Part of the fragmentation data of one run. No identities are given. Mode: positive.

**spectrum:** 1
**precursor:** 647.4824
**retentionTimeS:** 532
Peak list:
645.4703 / 1000
647.4783 / 348
389.2277 / 169
644.4474 / 131
361.1976 / 129
391.2452 / 101
333.1668 / 87
333.2045 / 71
361.2293 / 69
313.2738 / 67
335.1800 / 65
645.3529 / 65
390.2355 / 64
644.9534 / 55

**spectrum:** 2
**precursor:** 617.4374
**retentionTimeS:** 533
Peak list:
617.4367 / 1000
615.5779 / 141
615.4280 / 131
317.1696 / 130
363.2152 / 122
361.2318 / 99
283.2608 / 99
411.3579 / 95
333.1653 / 95
331.2221 / 80
335.1835 / 70
263.1600 / 69
175.1104 / 55
364.2126 / 49

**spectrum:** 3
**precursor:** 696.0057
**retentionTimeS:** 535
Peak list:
173.1531 / 1000
115.1122 / 502
117.0910 / 436
231.1940 / 436
233.1743 / 352
371.2393 / 330
429.2801 / 274
369.2597 / 250
174.1585 / 240
693.5028 / 188
487.3212 / 182
311.2186 / 167
445.3143 / 156
255.1571 / 151

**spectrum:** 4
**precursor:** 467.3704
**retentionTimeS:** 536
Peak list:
467.3693 / 1000
393.3315 / 152
394.3345 / 27
329.1708 / 23
395.3312 / 13
189.0142 / 12
409.2347 / 12
123.0425 / 11
151.0954 / 11
170.2070 / 11
205.0214 / 11
223.0934 / 11
293.1701 / 11
193.1150 / 11

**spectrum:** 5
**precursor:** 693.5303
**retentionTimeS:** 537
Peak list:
173.1537 / 1000
115.1117 / 351
231.1948 / 318
117.0915 / 297
233.1745 / 180
429.2819 / 173
371.2406 / 166
175.1315 / 129
487.3250 / 120
369.2623 / 117
485.3481 / 104
311.2179 / 103
174.1570 / 99
691.5074 / 94

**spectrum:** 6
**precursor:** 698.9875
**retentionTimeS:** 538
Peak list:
698.9883 / 1000
173.1540 / 38
115.1120 / 24
231.1953 / 16
371.2420 / 12
429.2831 / 11
311.2183 / 9
117.0914 / 8
427.3008 / 8
185.1342 / 7
214.1549 / 7
487.3258 / 7
369.2598 / 7

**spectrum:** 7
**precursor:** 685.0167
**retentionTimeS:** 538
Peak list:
173.1535 / 1000
117.0912 / 428
115.1129 / 361
401.2279 / 356
429.2723 / 311
369.2574 / 295
231.1951 / 268
683.4843 / 211
371.2408 / 187
233.1746 / 171
175.1319 / 157
311.2204 / 147
543.3853 / 138
430.2823 / 135

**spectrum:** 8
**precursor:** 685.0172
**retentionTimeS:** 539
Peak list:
173.1532 / 1000
117.0902 / 527
401.2293 / 476
115.1125 / 453
233.1727 / 297
429.2717 / 292
369.2583 / 257
231.1964 / 241
485.3434 / 210
402.2317 / 207
371.2372 / 188
683.4767 / 188
175.1334 / 182
311.2198 / 182

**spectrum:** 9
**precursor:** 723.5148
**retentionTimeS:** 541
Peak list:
173.1540 / 1000
721.5201 / 742
720.5031 / 538
117.0922 / 448
283.2594 / 419
233.1740 / 416
723.5242 / 394
115.1114 / 387
284.2599 / 376
387.2680 / 344
487.3181 / 308
231.1933 / 272
411.3570 / 258
251.1270 / 254

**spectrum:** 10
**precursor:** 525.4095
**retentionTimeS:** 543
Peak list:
525.4117 / 1000
451.3745 / 101
243.1359 / 40
452.3806 / 37
522.5995 / 26
393.3322 / 19
244.1399 / 13
523.2507 / 11
159.1180 / 9
283.1605 / 9
305.1839 / 9
460.9957 / 8
79.0558 / 8
229.1180 / 8

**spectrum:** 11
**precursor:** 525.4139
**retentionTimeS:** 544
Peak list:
525.4141 / 1000
451.3764 / 129
452.3786 / 25
243.1365 / 22
393.3352 / 21
522.5878 / 19
453.3834 / 11
394.3347 / 9
409.3326 / 8
151.1131 / 5
106.0753 / 5
187.1435 / 5
523.6041 / 5
123.0496 / 5

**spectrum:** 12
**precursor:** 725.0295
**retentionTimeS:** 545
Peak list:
173.1539 / 1000
115.1123 / 416
231.1954 / 360
117.0911 / 281
214.1542 / 220
429.2843 / 193
289.2379 / 165
369.2585 / 150
371.2408 / 149
174.1568 / 147
175.1327 / 132
485.3461 / 125
233.1731 / 115
387.2707 / 108

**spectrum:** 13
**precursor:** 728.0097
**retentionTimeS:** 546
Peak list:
728.0096 / 1000
173.1542 / 74
115.1118 / 37
725.1709 / 26
231.1961 / 26
724.8334 / 22
369.2610 / 19
429.2812 / 15
725.5057 / 14
117.0913 / 14
725.5886 / 13
185.1336 / 13
214.1550 / 12
255.1560 / 12

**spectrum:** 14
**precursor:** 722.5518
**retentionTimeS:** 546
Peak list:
173.1537 / 1000
115.1118 / 432
231.1958 / 375
233.1764 / 288
117.0918 / 286
371.2386 / 236
175.1319 / 220
369.2603 / 189
429.2823 / 187
311.2187 / 135
289.2369 / 135
283.2642 / 129
174.1567 / 119
720.5233 / 113

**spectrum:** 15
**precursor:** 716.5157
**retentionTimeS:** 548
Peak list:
173.1528 / 1000
117.0914 / 399
115.1117 / 392
371.2421 / 289
429.2798 / 196
231.1957 / 194
233.1744 / 180
311.2195 / 139
716.5090 / 139
387.2697 / 134
369.2599 / 133
601.4249 / 125
714.4971 / 119
313.1978 / 110

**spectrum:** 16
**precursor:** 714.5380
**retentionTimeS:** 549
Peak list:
173.1533 / 1000
117.0912 / 336
115.1117 / 296
231.1958 / 225
429.2800 / 225
431.2769 / 167
233.1743 / 160
311.2197 / 139
369.2607 / 135
445.3120 / 132
387.2686 / 119
487.3234 / 117
116.1165 / 115
712.9852 / 108

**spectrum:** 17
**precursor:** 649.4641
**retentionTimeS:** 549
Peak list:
649.4637 / 1000
647.4732 / 658
646.4738 / 569
211.0924 / 297
311.2914 / 220
393.2223 / 213
461.3618 / 183
439.3808 / 167
645.4743 / 157
363.2146 / 152
364.2158 / 146
333.1646 / 136
335.1799 / 130
125.0941 / 128

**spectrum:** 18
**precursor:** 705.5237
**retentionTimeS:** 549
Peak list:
703.5084 / 1000
702.4980 / 566
283.2609 / 527
705.5142 / 512
227.1985 / 331
702.5488 / 279
379.2427 / 274
228.2018 / 207
447.2685 / 191
391.2428 / 183
309.2762 / 176
175.1351 / 168
688.9399 / 165
391.2101 / 152

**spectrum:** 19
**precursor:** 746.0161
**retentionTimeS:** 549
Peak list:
283.2621 / 1000
227.1994 / 993
199.1687 / 613
309.2792 / 563
311.2936 / 524
743.5051 / 377
228.2033 / 314
744.1525 / 268
255.2281 / 256
742.5351 / 220
496.3283 / 210
744.4890 / 210
438.2883 / 140
109.0987 / 130

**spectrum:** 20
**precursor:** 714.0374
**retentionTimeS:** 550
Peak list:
173.1536 / 1000
115.1115 / 348
231.1955 / 254
117.0917 / 242
645.4510 / 209
369.2613 / 196
233.1741 / 187
429.2772 / 177
445.3070 / 161
311.2184 / 156
485.3478 / 143
712.4893 / 141
371.2383 / 135
175.1327 / 132

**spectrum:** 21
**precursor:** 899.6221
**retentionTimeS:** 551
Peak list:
899.6255 / 1000
283.2624 / 874
87.0460 / 662
311.2924 / 547
897.6739 / 443
203.1273 / 434
447.2947 / 389
117.0907 / 345
417.2464 / 316
467.8016 / 294
312.2950 / 288
467.3106 / 256
613.4061 / 256
896.6212 / 256

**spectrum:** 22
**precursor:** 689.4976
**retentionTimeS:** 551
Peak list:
689.5010 / 1000
687.5021 / 777
402.2356 / 375
517.3893 / 232
405.2275 / 223
686.5008 / 202
361.2367 / 198
431.2752 / 191
377.2358 / 163
403.2467 / 154
432.2714 / 149
227.1973 / 145
533.4116 / 143
173.1552 / 136

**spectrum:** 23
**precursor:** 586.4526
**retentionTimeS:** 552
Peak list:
583.4562 / 1000
584.4585 / 764
305.1715 / 759
301.1767 / 560
586.4550 / 261
302.1786 / 188
519.4009 / 178
275.1211 / 176
306.1826 / 164
169.1463 / 123
149.0991 / 120
283.2671 / 120
277.1413 / 113
330.2112 / 111

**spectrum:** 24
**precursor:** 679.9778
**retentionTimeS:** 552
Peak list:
227.2004 / 1000
283.2630 / 964
284.2662 / 211
228.2025 / 163
255.2328 / 117
677.4853 / 50
109.1017 / 45
377.2144 / 42
678.4007 / 40
495.2698 / 37
256.2340 / 36
676.4785 / 34
139.1134 / 32
622.4052 / 32

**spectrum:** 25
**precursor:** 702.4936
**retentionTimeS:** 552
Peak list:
227.2006 / 1000
283.2615 / 989
417.2244 / 470
311.2931 / 419
199.1671 / 401
702.5028 / 208
228.2069 / 203
284.2659 / 203
309.2773 / 183
418.2306 / 141
700.5353 / 141
699.4860 / 137
699.5443 / 117
419.2428 / 101

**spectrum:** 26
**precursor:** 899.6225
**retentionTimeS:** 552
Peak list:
87.0446 / 1000
897.6533 / 748
311.2950 / 600
283.2625 / 554
417.2487 / 488
117.0924 / 375
897.1500 / 372
284.2692 / 347
583.8992 / 337
200.1243 / 291
612.4169 / 288
261.1717 / 281
233.1721 / 277
255.1587 / 277

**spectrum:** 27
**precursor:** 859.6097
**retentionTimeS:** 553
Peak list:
175.1333 / 1000
859.6021 / 947
737.5010 / 937
117.0922 / 875
525.3519 / 850
795.5468 / 845
438.2826 / 788
857.6003 / 749
853.5856 / 729
679.4584 / 715
467.3088 / 686
447.2946 / 662
526.3538 / 633
554.3725 / 633

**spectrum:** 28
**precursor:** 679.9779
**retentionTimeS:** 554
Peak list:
227.2004 / 1000
283.2628 / 978
199.1675 / 212
228.2031 / 210
311.2930 / 170
284.2633 / 123
677.4040 / 118
677.4978 / 98
255.2322 / 77
399.2120 / 71
200.1679 / 70
554.3688 / 66
333.1847 / 61
379.2407 / 60

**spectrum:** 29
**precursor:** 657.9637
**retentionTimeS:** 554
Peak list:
283.2630 / 1000
227.2003 / 855
284.2678 / 168
347.2162 / 166
228.2030 / 148
255.2318 / 105
345.2385 / 95
133.0843 / 78
655.4969 / 73
345.2029 / 72
399.2112 / 72
655.4460 / 65
333.1917 / 61
361.2405 / 49

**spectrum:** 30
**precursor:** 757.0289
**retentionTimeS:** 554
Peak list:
757.0297 / 1000
173.1526 / 117
231.1954 / 56
371.2401 / 38
115.1121 / 38
289.2370 / 37
755.5278 / 35
369.2621 / 34
487.3223 / 33
243.1732 / 32
117.0932 / 28
233.1760 / 25
387.2675 / 25
174.1581 / 25

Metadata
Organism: Homo sapiens
Instrument: maXis
Side: Right
Extract: methanol 100%
Treatment: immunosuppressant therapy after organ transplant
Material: hand skin swab
Time: lab visit
Clinical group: transplant recipients, chronic illness
Method: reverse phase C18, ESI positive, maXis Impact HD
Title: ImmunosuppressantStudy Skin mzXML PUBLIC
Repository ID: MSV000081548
